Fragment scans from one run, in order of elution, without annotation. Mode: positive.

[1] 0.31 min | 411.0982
143.019 , 12; 155.019 , 11; 185.029 , 15; 227.040 , 16; 231.036 , 9; 232.928 , 10; 244.983 , 10; 245.051 , 100; 246.053 , 23; 263.062 , 26; 291.056 , 26; 305.072 , 32; 306.073 , 10; 411.097 , 11

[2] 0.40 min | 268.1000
110.071 , 18; 117.055 , 4; 136.062 , 43; 137.046 , 82; 152.057 , 100; 153.060 , 5; 164.071 , 3; 208.060 , 10; 225.124 , 4; 268.102 , 4

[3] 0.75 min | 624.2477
110.029 , 5; 197.015 , 4; 208.059 , 6; 275.110 , 27; 300.014 , 5; 350.187 , 4; 378.211 , 5; 439.008 , 4; 442.925 , 5; 469.962 , 4; 478.192 , 16; 480.560 , 5; 622.198 , 5; 624.249 , 100

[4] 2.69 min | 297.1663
81.070 , 8; 93.070 , 7; 95.086 , 9; 107.086 , 6; 121.101 , 6; 145.101 , 5; 159.117 , 5; 183.116 , 6; 215.143 , 8; 233.154 , 7; 243.139 , 7; 261.148 , 10; 279.158 , 11; 297.166 , 100

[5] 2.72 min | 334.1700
107.049 , 29; 121.065 , 6; 133.065 , 54; 145.065 , 12; 161.060 , 6; 187.075 , 23; 205.086 , 15; 239.107 , 6; 253.195 , 6; 263.106 , 17; 271.205 , 7; 281.117 , 100; 282.120 , 21; 289.216 , 7

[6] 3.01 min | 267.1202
69.070 , 6; 81.070 , 7; 93.070 , 7; 95.085 , 7; 107.049 , 8; 107.085 , 7; 119.086 , 6; 133.101 , 5; 152.043 , 6; 203.143 , 8; 227.175 , 7; 231.138 , 7; 249.147 , 10; 267.120 , 100

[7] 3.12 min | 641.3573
108.081 , 15; 126.091 , 17; 150.091 , 31; 168.102 , 58; 178.086 , 32; 196.097 , 22; 275.175 , 30; 293.186 , 12; 303.170 , 49; 304.173 , 10; 321.181 , 100; 322.184 , 17; 333.063 , 24; 484.245 , 9

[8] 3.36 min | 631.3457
180.102 , 3; 202.084 , 16; 327.168 , 100; 328.171 , 17

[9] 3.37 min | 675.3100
124.076 , 6; 126.091 , 8; 166.086 , 5; 180.102 , 100; 181.106 , 8; 181.133 , 5; 303.170 , 6; 327.167 , 10; 335.160 , 8; 343.166 , 5; 353.171 , 7; 383.127 , 64; 384.130 , 10; 470.266 , 9

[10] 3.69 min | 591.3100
83.086 , 4; 126.091 , 4; 273.123 , 3; 299.138 , 100; 300.142 , 18; 301.144 , 3; 343.165 , 7; 406.212 , 5; 465.221 , 4; 466.233 , 90; 467.237 , 28; 591.317 , 30

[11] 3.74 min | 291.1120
161.060 , 7; 162.063 , 9; 289.097 , 100; 291.112 , 90

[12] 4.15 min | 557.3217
108.081 , 9; 150.091 , 8; 168.102 , 100; 169.106 , 8; 180.102 , 16; 219.138 , 4; 229.122 , 9; 247.133 , 88; 248.136 , 13; 265.143 , 26; 266.147 , 4; 275.175 , 9; 293.185 , 75; 294.189 , 12

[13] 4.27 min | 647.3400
140.068 , 28; 148.074 , 9; 180.102 , 11; 297.156 , 12; 313.151 , 22; 314.154 , 6; 315.167 , 70; 316.169 , 12; 329.183 , 100; 330.187 , 20; 341.147 , 6; 355.162 , 14; 647.340 , 34

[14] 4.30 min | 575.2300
55.055 , 4; 83.086 , 9; 95.086 , 4; 98.984 , 5; 126.091 , 8; 140.069 , 5; 270.076 , 6; 304.118 , 4; 312.085 , 10; 330.097 , 69; 331.101 , 10; 450.155 , 100; 451.158 , 27; 575.238 , 17

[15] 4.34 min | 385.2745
81.070 , 38; 95.086 , 37; 107.086 , 29; 109.101 , 30; 145.101 , 28; 149.096 , 43; 159.117 , 31; 171.117 , 36; 173.132 , 36; 266.203 , 26; 271.170 , 50; 367.263 , 100; 368.267 , 33; 385.278 , 67

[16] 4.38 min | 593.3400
124.076 , 7; 136.112 , 11; 140.068 , 11; 180.102 , 100; 181.106 , 8; 259.180 , 9; 299.175 , 10; 301.154 , 5; 303.170 , 25; 304.173 , 5; 344.172 , 3; 347.160 , 13; 468.250 , 3; 593.340 , 4

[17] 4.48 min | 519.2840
108.081 , 11; 123.044 , 3; 126.091 , 3; 135.044 , 11; 150.091 , 9; 168.102 , 100; 169.105 , 8; 180.102 , 4; 227.107 , 28; 228.110 , 4; 275.175 , 9; 293.185 , 54; 294.189 , 9

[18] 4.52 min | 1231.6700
224.059 , 11; 331.132 , 10; 347.128 , 6; 349.143 , 100; 350.147 , 17; 367.155 , 29; 368.158 , 4; 385.146 , 8; 411.197 , 4; 456.215 , 6; 510.228 , 14; 635.308 , 7

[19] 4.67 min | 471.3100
81.070 , 26; 93.070 , 19; 95.086 , 24; 107.085 , 24; 109.101 , 29; 121.101 , 21; 123.117 , 15; 133.101 , 18; 145.101 , 18; 147.117 , 19; 299.200 , 24; 399.289 , 28; 453.294 , 25; 471.306 , 100

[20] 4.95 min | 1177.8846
135.117 , 5; 161.132 , 3; 175.148 , 4; 189.164 , 3; 195.138 , 5; 215.179 , 6; 221.154 , 4; 243.210 , 4; 247.169 , 4; 321.257 , 4; 339.268 , 11; 357.279 , 100; 358.282 , 18; 375.289 , 6

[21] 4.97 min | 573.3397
146.058 , 18; 148.073 , 24; 180.102 , 9; 202.084 , 100; 203.087 , 9; 281.162 , 5; 315.167 , 67; 316.171 , 11; 327.167 , 36; 328.171 , 6; 573.342 , 18

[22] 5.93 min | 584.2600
73.029 , 4; 89.060 , 5; 133.086 , 4; 227.118 , 6; 271.107 , 3; 281.295 , 3; 282.275 , 7; 283.282 , 9; 286.130 , 26; 299.138 , 100; 300.142 , 12; 584.263 , 5

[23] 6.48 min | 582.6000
89.060 , 7; 281.295 , 32; 282.278 , 100; 283.282 , 13; 299.305 , 22; 300.310 , 5; 537.534 , 21; 538.537 , 11

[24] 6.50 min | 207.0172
59.050 , 8; 73.065 , 55; 115.964 , 100; 124.087 , 5; 133.975 , 35; 149.071 , 6; 156.990 , 8; 165.114 , 13; 165.991 , 8; 166.097 , 6; 184.001 , 18

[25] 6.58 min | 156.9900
57.070 , 4; 74.938 , 31; 92.948 , 9; 102.091 , 16; 115.964 , 100; 133.975 , 37

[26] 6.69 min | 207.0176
59.050 , 8; 73.065 , 43; 115.964 , 100; 124.087 , 5; 131.106 , 4; 133.975 , 31; 149.071 , 5; 156.991 , 9; 165.114 , 13; 165.991 , 11; 166.098 , 5; 184.001 , 19

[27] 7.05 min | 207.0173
59.050 , 7; 73.065 , 38; 115.964 , 100; 116.053 , 3; 124.087 , 4; 133.975 , 31; 149.071 , 8; 156.991 , 7; 165.113 , 14; 165.991 , 12; 166.097 , 8; 184.001 , 18

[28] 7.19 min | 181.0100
57.935 , 3; 73.065 , 13; 98.961 , 9; 116.972 , 100; 117.091 , 11; 125.972 , 4; 139.988 , 89; 140.996 , 18; 148.962 , 4

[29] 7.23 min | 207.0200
59.050 , 9; 73.065 , 56; 115.964 , 100; 124.087 , 10; 133.975 , 32; 148.087 , 4; 149.059 , 16; 149.071 , 11; 156.991 , 6; 165.113 , 22; 165.991 , 12; 166.097 , 10; 184.001 , 12; 190.098 , 3

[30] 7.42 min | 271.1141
57.070 , 1; 60.040 , 2; 64.978 , 2; 90.977 , 10; 115.877 , 2; 135.003 , 17; 162.998 , 21; 182.088 , 2; 204.168 , 2; 224.919 , 2; 226.915 , 2; 271.115 , 100

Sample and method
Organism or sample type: Rattus norvegicus
Instrument: Q Exactive
Run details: material: feces
Dataset: ONR RatStudy
Accession: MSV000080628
